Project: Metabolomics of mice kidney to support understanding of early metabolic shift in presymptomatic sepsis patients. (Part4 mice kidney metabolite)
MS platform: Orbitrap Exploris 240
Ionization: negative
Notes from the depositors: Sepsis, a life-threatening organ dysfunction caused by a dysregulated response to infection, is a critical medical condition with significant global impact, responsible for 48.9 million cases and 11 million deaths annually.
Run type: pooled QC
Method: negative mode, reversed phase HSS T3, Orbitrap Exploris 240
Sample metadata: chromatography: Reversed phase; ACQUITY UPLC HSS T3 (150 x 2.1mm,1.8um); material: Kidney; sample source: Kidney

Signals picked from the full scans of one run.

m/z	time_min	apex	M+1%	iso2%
472.278	6.37	1.0e5	-	-
636.306	6.37	9.7e4	-	-
642.384	6.37	8.3e4	-	-
969.465	6.37	8.2e4	-	-
434.226	6.37	7.3e4	-	-
138.056	6.37	6.4e4	-	-
259.130	6.37	5.9e4	-	-
595.271	6.38	3.1e5	-	-
327.135	6.38	2.5e5	-	-
402.178	6.38	2.4e5	-	-
517.255	6.38	2.2e5	-	-
485.223	6.38	1.7e5	-	-
481.278	6.38	1.6e5	-	-
408.063	6.38	1.4e5	-	-
331.141	6.38	1.3e5	-	-
845.440	6.38	1.3e5	102	-
407.207	6.38	1.2e5	-	-
487.203	6.38	1.2e5	-	-
447.224	6.38	1.2e5	-	-
544.274	6.38	1.2e5	-	-
527.285	6.38	9.8e4	-	-
260.104	6.38	9.4e4	-	-
398.034	6.38	9.0e4	-	-
602.331	6.38	8.1e4	-	-
409.186	6.38	7.6e4	-	-
449.205	6.38	7.3e4	-	-
415.220	6.38	7.2e4	-	-
499.202	6.38	7.1e4	-	-
710.402	6.38	6.2e4	-	-
371.230	6.38	5.8e4	-	-
478.181	6.39	2.5e5	-	-
376.209	6.39	1.7e5	-	-
401.204	6.39	1.5e5	-	-
330.204	6.39	1.5e5	-	-
431.215	6.39	1.1e5	-	-
368.177	6.39	9.4e4	-	-
803.867	6.39	6.4e4	-	-
685.320	6.41	2.4e5	63	-
627.803	6.41	2.1e5	61	-
344.219	6.41	1.6e5	19	-
913.436	6.41	1.3e5	86	-
772.845	6.41	1.0e5	-	-
393.200	6.41	9.6e4	-	-
278.107	6.41	6.7e4	-	-
293.114	6.41	6.1e4	-	-
372.214	6.41	5.9e4	-	-
524.249	6.42	3.5e5	21	28
602.266	6.42	3.4e5	-	-
304.131	6.42	2.5e5	-	-
274.120	6.42	2.4e5	-	-
488.273	6.42	1.9e5	-	-
414.186	6.42	1.7e5	18	-
391.116	6.42	1.7e5	-	-
551.269	6.42	1.4e5	-	-
277.123	6.42	1.3e5	-	-
358.198	6.42	1.3e5	-	-
547.255	6.42	1.3e5	-	-
334.177	6.42	9.7e4	-	-
486.223	6.42	6.6e4	-	-
300.193	6.43	3.6e5	16	-
699.405	6.43	1.5e5	-	-
336.170	6.43	1.3e5	-	-
625.297	6.43	8.8e4	-	-
576.265	6.43	7.8e4	-	-
478.246	6.43	5.6e4	-	-
234.080	6.43	5.5e4	-	-
448.170	6.43	5.4e4	-	-
492.246	6.43	5.4e4	-	-
508.292	6.44	2.2e5	-	-
586.307	6.44	1.6e5	-	-
134.061	6.44	1.5e5	-	-
407.144	6.44	1.4e5	-	-
689.411	6.44	1.1e5	-	-
518.320	6.44	1.0e5	-	-
955.962	6.44	7.7e4	-	-
214.109	6.44	7.4e4	-	-
486.293	6.44	6.4e4	-	-
405.214	6.44	5.8e4	-	-
428.195	6.44	5.5e4	-	-
158.082	6.45	2.2e5	-	-
460.191	6.45	2.0e5	-	-
346.198	6.45	1.9e5	20	-
382.175	6.45	1.5e5	-	-
213.964	6.45	1.4e5	-	-
360.177	6.45	1.3e5	-	-
438.073	6.45	1.1e5	-	-
500.236	6.45	1.0e5	-	-
393.075	6.45	8.2e4	-	-
428.044	6.45	7.6e4	-	-
945.498	6.45	7.5e4	95	-
361.138	6.45	6.2e4	-	-
367.013	6.46	3.8e5	13	28
331.036	6.46	3.7e5	-	-
332.125	6.46	1.9e5	-	-
270.093	6.46	1.8e5	-	-
278.125	6.46	1.7e5	-	-
356.984	6.46	1.3e5	-	-
543.279	6.46	1.2e5	-	-
330.204	6.46	1.2e5	-	-
321.007	6.46	1.1e5	-	-
358.981	6.46	9.1e4	-	-
692.327	6.46	8.9e4	34	-
392.183	6.46	6.8e4	-	-
167.035	6.46	6.1e4	-	-
258.135	6.46	6.0e4	-	-
390.134	6.47	2.4e5	-	-
314.209	6.47	2.3e5	-	-
534.293	6.47	2.2e5	-	-
389.223	6.47	9.5e4	-	-
504.127	6.47	8.4e4	-	-
428.202	6.47	7.3e4	-	-
586.271	6.48	2.9e5	30	-
378.065	6.48	2.3e5	-	-
508.255	6.48	1.8e5	-	-
890.978	6.48	1.8e5	106	-
357.214	6.48	1.7e5	19	-
848.417	6.48	1.5e5	78	-
322.141	6.48	1.5e5	-	-
436.134	6.48	1.4e5	-	-
343.096	6.48	1.3e5	-	-
898.501	6.48	1.3e5	-	-
535.274	6.48	9.5e4	-	-
518.284	6.48	9.1e4	-	-
472.278	6.48	8.0e4	-	-
437.168	6.48	7.9e4	-	-
230.103	6.48	7.0e4	-	-
380.062	6.48	6.8e4	-	-
446.158	6.49	1.2e5	-	-
375.170	6.49	1.1e5	-	-
138.907	6.49	8.9e4	-	-
516.315	6.50	3.4e5	-	-
375.120	6.50	2.5e5	-	-
396.022	6.50	1.9e5	-	-
644.305	6.50	1.7e5	-	-
470.311	6.50	1.2e5	-	-
271.166	6.50	9.0e4	-	-
421.223	6.52	2.0e5	20	28
151.040	6.52	1.5e5	-	-
307.130	6.52	1.4e5	-	-
216.124	6.52	1.2e5	-	-
507.319	6.52	9.5e4	-	-
681.840	6.52	8.5e4	85	-
294.102	6.52	6.2e4	-	-
513.268	6.52	5.5e4	-	-
499.239	6.53	3.7e5	-	-
377.133	6.53	3.5e5	-	-
816.426	6.53	2.5e5	38	-
331.128	6.53	2.1e5	-	-
364.188	6.53	2.1e5	21	-
649.393	6.53	2.0e5	-	-
363.065	6.53	2.0e5	-	-
388.005	6.53	1.9e5	-	-
400.030	6.53	1.9e5	-	-
743.911	6.53	1.6e5	65	-
390.170	6.53	1.6e5	-	-
448.242	6.53	1.3e5	29	-
353.036	6.53	1.2e5	-	-
465.200	6.53	1.2e5	-	-
390.002	6.53	1.2e5	-	-
404.068	6.53	1.1e5	-	-
389.012	6.53	1.1e5	-	-
365.065	6.53	1.0e5	-	-
392.219	6.53	9.5e4	-	-
399.115	6.53	9.4e4	-	-
362.056	6.53	8.2e4	-	-
628.336	6.53	7.4e4	-	-
865.911	6.53	7.3e4	97	-
544.262	6.53	5.5e4	-	-
188.093	6.54	3.1e5	-	-
358.198	6.54	2.7e5	-	-
489.236	6.54	2.1e5	-	-
598.234	6.54	1.5e5	-	-
520.219	6.54	1.5e5	17	-
547.237	6.54	1.1e5	-	-
478.181	6.54	1.1e5	-	-
443.252	6.54	1.1e5	-	-
484.241	6.54	9.6e4	-	-
608.367	6.54	8.8e4	-	-
482.262	6.54	7.2e4	-	-
599.273	6.55	2.9e5	63	-
577.249	6.55	1.8e5	-	-
379.161	6.55	1.2e5	-	-
433.133	6.55	9.9e4	-	-
92.920	6.55	7.1e4	-	-
189.077	6.55	6.1e4	-	-
542.245	6.55	5.7e4	-	-
415.154	6.56	1.4e5	-	-
457.192	6.56	1.3e5	-	-
403.200	6.56	1.1e5	-	-
867.920	6.56	9.8e4	104	-
780.916	6.56	9.3e4	85	-
784.818	6.57	1.7e5	110	-
366.180	6.57	1.3e5	-	-
558.240	6.57	8.3e4	-	-
574.383	6.58	2.8e5	-	-
521.181	6.58	2.5e5	24	-
531.209	6.58	2.3e5	-	-
548.200	6.58	2.1e5	-	-
485.204	6.58	1.6e5	-	-
544.188	6.58	1.6e5	-	-
